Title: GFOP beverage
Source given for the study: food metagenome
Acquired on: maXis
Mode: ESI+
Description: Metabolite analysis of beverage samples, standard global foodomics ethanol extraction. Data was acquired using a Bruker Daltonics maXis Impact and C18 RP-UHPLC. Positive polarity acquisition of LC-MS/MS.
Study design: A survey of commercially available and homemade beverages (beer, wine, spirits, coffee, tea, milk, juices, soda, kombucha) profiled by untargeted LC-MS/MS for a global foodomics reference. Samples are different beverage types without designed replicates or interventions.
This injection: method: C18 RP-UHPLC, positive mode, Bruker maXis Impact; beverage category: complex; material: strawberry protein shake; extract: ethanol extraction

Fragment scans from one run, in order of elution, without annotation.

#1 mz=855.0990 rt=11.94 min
strong (>30%): 855.1005
medium (5-30%): 615.5067 616.5068 852.2437 852.9184 853.2441
weak (<5%): 210.1224 309.2829 615.5964 828.5726 852.5814 852.6810 853.0860 853.5789

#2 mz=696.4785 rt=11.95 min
strong (>30%): 696.4805
medium (5-30%): 311.3042 559.5369 693.4607
weak (<5%): 157.1041 365.1122 682.1453 694.4841

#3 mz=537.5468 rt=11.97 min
strong (>30%): 282.2849
medium (5-30%): 281.3005 283.2874 299.3104
weak (<5%): 284.2922 300.3157 537.5492

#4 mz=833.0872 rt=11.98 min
strong (>30%): 833.0883
medium (5-30%): 829.2449
weak (<5%): 157.1280 173.9917 216.0018 309.2845 559.5316 615.5075 828.9210 829.5685 829.9152 830.2449 830.5776

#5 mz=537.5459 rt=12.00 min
strong (>30%): 282.2847
medium (5-30%): 281.3007 283.2882 299.3120
weak (<5%): 284.2921 300.3140 537.5475

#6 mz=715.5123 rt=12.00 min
strong (>30%): 715.5115
weak (<5%): 309.2847 559.5267 560.5414 597.5003 619.4872

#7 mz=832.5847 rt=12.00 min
strong (>30%): 832.5845
medium (5-30%): 173.9913 216.0014 828.5717 828.9093 829.2438
weak (<5%): 87.9804 173.0814 309.2818 559.5264 641.5236 829.5778 829.9090 830.2390 830.6013

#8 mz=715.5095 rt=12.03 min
strong (>30%): 715.5102
weak (<5%): 309.2852 421.2440 619.4806 696.4780 713.5532

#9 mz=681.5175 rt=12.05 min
strong (>30%): 615.5068 681.5142
medium (5-30%): 379.2902 380.2967 389.2560 401.2763 447.3038 495.2762 599.5137 607.3937 616.5134 621.4888 663.4690 678.4890

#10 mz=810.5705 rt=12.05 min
strong (>30%): 810.5720
weak (<5%): 150.1062 157.1254 173.9902 184.0777 216.0009 309.2834 559.5292 615.5017 641.5253 642.5330 681.5199 807.5648 807.8877 808.0912 808.2108 808.5593 808.6071 808.8848

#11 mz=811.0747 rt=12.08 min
strong (>30%): 811.0726
medium (5-30%): 173.9909 216.0013 615.5084 641.5232 808.5555 808.8950
weak (<5%): 87.9801 217.0056 616.5109 642.5281 643.5322 807.5419 808.2238 809.5440

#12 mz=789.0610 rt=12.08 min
strong (>30%): 789.0599
medium (5-30%): 785.2136
weak (<5%): 124.0915 309.2852 616.5090 617.5117 785.4994 785.5464 786.5114 787.5580

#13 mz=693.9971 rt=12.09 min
strong (>30%): 693.9973
medium (5-30%): 690.8062 691.4777
weak (<5%): 311.2995 597.4929 681.1218 691.1337 692.4638

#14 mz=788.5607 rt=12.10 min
strong (>30%): 788.5587
medium (5-30%): 784.8781
weak (<5%): 124.0898 184.0758 309.2861 615.5121 616.5134 617.5284 618.5322 641.5228 784.5459 785.2138 785.5142 785.5561 785.9016

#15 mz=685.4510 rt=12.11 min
strong (>30%): 615.5085 685.4510
medium (5-30%): 616.5102 617.5117
weak (<5%): 90.9809 313.2773 682.1400 682.4849

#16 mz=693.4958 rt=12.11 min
strong (>30%): 693.4965
medium (5-30%): 690.1434
weak (<5%): 311.2984 559.5247 689.7967 690.8060 691.1354 691.5038 691.5433

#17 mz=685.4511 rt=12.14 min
strong (>30%): 685.4510
medium (5-30%): 615.5074
weak (<5%): 616.5175 681.8002 681.9827 683.4625

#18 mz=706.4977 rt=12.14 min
strong (>30%): 706.4978
medium (5-30%): 641.5248 642.5280 703.4886 703.9694
weak (<5%): 365.1132 664.4614 703.7211 704.1457 704.2222 704.4800

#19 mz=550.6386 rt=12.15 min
strong (>30%): 550.6391
weak (<5%): 298.3510 299.3555 548.6277

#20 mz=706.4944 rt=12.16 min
strong (>30%): 706.4954
medium (5-30%): 641.5243 703.4736 703.5175
weak (<5%): 365.1159 642.5327 703.7186 703.9731 704.0159 704.2371 704.5191 704.8117

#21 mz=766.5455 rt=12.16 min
strong (>30%): 766.5447
medium (5-30%): 101.0732 164.0102 622.4993 763.5222
weak (<5%): 120.9677 309.2886 600.5203 601.5257 623.4988 720.4814 721.4890 764.1833 764.5203 764.8528

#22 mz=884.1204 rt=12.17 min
strong (>30%): 884.1212
weak (<5%): 881.6021 882.1364 882.6140

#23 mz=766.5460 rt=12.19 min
strong (>30%): 766.5432
medium (5-30%): 101.0728 164.0109 622.5001 720.4797 763.5248 764.5258
weak (<5%): 120.9678 145.9987 157.1261 599.5193 600.5188 621.5056 623.5120 719.4855 721.4893 762.5186 763.8502 764.1955 764.8597

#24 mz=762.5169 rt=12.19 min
strong (>30%): 164.0113 599.5121 621.4976 622.5010 719.4758 762.5173
medium (5-30%): 101.0736 120.9684 137.1347 146.0006 182.0203 184.0751 439.2336 600.5151 601.5251 623.5069 639.5004 706.1606 706.4954 720.4851 721.4840 759.4627 759.5352 760.0309 760.5511

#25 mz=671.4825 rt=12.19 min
strong (>30%): 671.4828
medium (5-30%): 283.2685 311.2984 312.3048 668.5599
weak (<5%): 216.0038 668.6329

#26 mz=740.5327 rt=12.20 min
strong (>30%): 599.5130 600.5187
medium (5-30%): 263.2398 306.2876 337.2799 601.5258 738.5073
weak (<5%): 95.0877 123.1189 147.1198 245.2283 365.1081 461.2141 738.1732 738.8297

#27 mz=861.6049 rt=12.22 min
strong (>30%): 861.6062
weak (<5%): 215.9974 827.0849 857.5894 859.1343 859.6017

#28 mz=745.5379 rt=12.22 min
strong (>30%): 745.5355
medium (5-30%): 600.5161 601.5197 743.5037 744.0065
weak (<5%): 743.1725 743.8608

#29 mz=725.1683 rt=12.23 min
strong (>30%): 685.4453 725.1710
medium (5-30%): 686.4454 721.5023 721.9879 722.2359 722.4988 722.9888 723.5179
weak (<5%): 233.1811 365.1187 551.3374 687.4508 706.4978 722.1923 722.7458

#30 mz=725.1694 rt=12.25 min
strong (>30%): 685.4462 725.1688
medium (5-30%): 686.4504 721.5075 721.9997 722.2374 722.4939 722.7357 723.0111 723.5038
weak (<5%): 687.4548 706.1561 721.7373 722.1692

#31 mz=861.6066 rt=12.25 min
strong (>30%): 861.6062
weak (<5%): 365.1117 559.5312 859.5998

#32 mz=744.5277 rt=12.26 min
strong (>30%): 744.5281
medium (5-30%): 600.5175 676.5984 740.8502
weak (<5%): 117.0936 157.1268 307.2871 338.2872 339.2946 599.5129 601.5193 602.5402 677.6036 678.6008 741.1894 741.4556 741.5170 742.5406

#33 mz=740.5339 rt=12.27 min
strong (>30%): 599.5127 600.5147
medium (5-30%): 109.1052 263.2459 306.2828 337.2758 601.5196 676.5945 738.5200
weak (<5%): 95.0884 264.2437 309.2801 461.2087 715.4910 715.8184 716.1580 737.5182 738.0255 738.1677 738.8459 739.0287

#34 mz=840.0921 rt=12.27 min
strong (>30%): 840.0929
weak (<5%): 123.0423 191.0340 309.2825 599.5226 676.6081 837.6200 838.0940

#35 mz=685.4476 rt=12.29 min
strong (>30%): 685.4460
weak (<5%): 237.9874 682.4749 683.4360

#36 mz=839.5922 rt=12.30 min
strong (>30%): 839.5914
weak (<5%): 309.2841 676.5908 837.6383

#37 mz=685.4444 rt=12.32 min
strong (>30%): 685.4460
weak (<5%): 684.5000 685.6506 685.7091

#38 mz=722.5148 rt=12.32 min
strong (>30%): 722.5126
medium (5-30%): 685.4459 686.4470 719.4977 719.8187 720.1565 720.4964
weak (<5%): 365.1116 379.2475 709.4733 720.8371

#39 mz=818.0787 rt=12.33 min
strong (>30%): 818.0797
weak (<5%): 815.5659

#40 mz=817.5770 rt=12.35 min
strong (>30%): 817.5781
weak (<5%): 237.9829 309.2833 813.5577 814.0388 814.5455 814.6282 815.6040
